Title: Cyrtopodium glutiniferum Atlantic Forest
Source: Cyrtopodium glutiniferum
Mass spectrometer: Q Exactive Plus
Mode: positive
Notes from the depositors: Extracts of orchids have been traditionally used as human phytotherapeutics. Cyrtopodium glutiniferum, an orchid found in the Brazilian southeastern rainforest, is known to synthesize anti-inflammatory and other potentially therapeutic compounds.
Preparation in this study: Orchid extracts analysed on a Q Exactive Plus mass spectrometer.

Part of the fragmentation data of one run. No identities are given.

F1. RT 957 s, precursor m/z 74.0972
56.050   13
57.034   3
57.045   1
57.054   1
58.030   2
74.097   100

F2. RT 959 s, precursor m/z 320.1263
69.071   2
72.941   2
81.071   3
91.055   2
93.071   3
95.086   3
107.086   3
109.065   3
109.102   2
114.047   2
302.175   4
320.127   100

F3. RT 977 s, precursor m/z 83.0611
55.055   12
56.050   17
72.880   1
83.061   100

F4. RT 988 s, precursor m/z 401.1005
55.019   2
60.045   3
73.029   3
93.071   3
95.086   3
107.086   3
121.029   3
123.042   3
151.075   3
175.109   3
188.079   3
223.215   4
311.141   3
383.264   5
401.101   100

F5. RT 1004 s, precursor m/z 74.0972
56.050   15
57.034   3
57.046   1
57.054   1
58.030   1
74.097   100

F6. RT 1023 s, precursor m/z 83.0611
53.026   1
55.055   13
56.050   18
83.061   100

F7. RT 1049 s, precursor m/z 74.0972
56.050   13
57.034   2
57.046   1
57.054   1
58.030   2
74.097   100

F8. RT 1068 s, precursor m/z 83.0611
55.055   10
56.050   15
57.899   2
83.061   100

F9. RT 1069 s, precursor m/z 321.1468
76.061   3
81.071   4
82.945   3
95.086   4
105.070   3
107.087   2
109.101   3
321.145   100

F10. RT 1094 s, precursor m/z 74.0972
56.050   13
57.034   3
57.046   1
57.054   1
58.030   2
74.097   100

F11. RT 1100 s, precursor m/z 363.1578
79.055   5
90.056   8
93.070   6
95.086   8
97.066   6
105.070   7
107.087   8
117.070   6
133.101   6
235.098   7
252.165   6
257.189   5
314.023   5
363.156   100

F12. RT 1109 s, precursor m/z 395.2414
67.055   4
74.061   4
79.055   3
95.086   4
120.067   5
187.111   3
348.273   3
348.668   4
378.221   4
395.241   100

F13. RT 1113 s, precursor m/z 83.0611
55.055   8
56.050   22
83.061   100

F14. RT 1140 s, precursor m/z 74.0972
56.050   11
57.034   2
57.046   1
58.030   2
74.097   100

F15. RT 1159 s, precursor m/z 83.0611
55.055   8
56.050   21
63.909   2
83.061   100

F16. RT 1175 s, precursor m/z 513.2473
255.869   3
470.348   3
480.256   3
513.248   100

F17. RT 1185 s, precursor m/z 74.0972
56.050   13
57.034   3
58.030   1
74.097   100

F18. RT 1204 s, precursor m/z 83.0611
55.055   5
56.050   23
83.061   100

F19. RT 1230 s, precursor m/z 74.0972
56.050   13
57.034   3
57.054   1
58.030   2
74.097   100

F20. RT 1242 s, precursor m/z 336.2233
80.948   6
119.104   2
176.074   1
268.988   1
336.224   100

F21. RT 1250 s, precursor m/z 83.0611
55.055   10
56.050   17
83.061   100

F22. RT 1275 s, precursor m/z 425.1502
50.895   1
59.916   1
357.201   16
396.213   3
425.150   100

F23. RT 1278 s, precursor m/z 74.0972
56.050   13
57.034   3
57.046   1
57.054   1
58.030   2
74.097   100

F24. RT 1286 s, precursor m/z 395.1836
57.071   3
62.979   3
72.082   7
74.061   5
79.055   4
82.098   3
89.061   5
95.086   5
101.060   5
118.087   5
120.066   9
156.120   4
195.123   6
196.127   6
217.156   4
378.266   7
395.182   100

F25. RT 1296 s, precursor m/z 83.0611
55.055   6
56.050   18
74.998   3
83.061   100

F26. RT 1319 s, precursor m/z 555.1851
68.931   4
89.060   12
108.902   5
133.087   5
141.908   6
327.204   6
402.072   5
451.388   5
555.185   100

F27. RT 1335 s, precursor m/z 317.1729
60.045   3
67.055   1
69.071   2
70.066   2
81.071   2
88.076   3
95.086   2
221.777   1
256.236   2
317.173   100

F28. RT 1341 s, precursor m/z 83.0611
55.055   9
56.050   23
56.973   4
83.061   100

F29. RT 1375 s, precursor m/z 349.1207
57.071   1
81.071   1
89.060   2
90.977   2
117.070   1
121.102   1
139.112   1
151.097   1
178.228   1
224.047   1
349.121   100

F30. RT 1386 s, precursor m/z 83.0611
55.055   6
56.050   25
77.690   7
83.061   100

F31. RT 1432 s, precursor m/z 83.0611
50.423   5
56.050   14
59.796   6
60.567   5
62.223   6
63.254   5
65.403   6
83.061   100

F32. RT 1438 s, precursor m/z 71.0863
53.003   31
55.055   100
57.058   44
57.407   4
63.142   4
69.089   5

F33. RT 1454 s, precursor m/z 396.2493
57.071   2
81.071   2
89.060   3
104.112   2
107.967   4
135.003   3
396.250   100
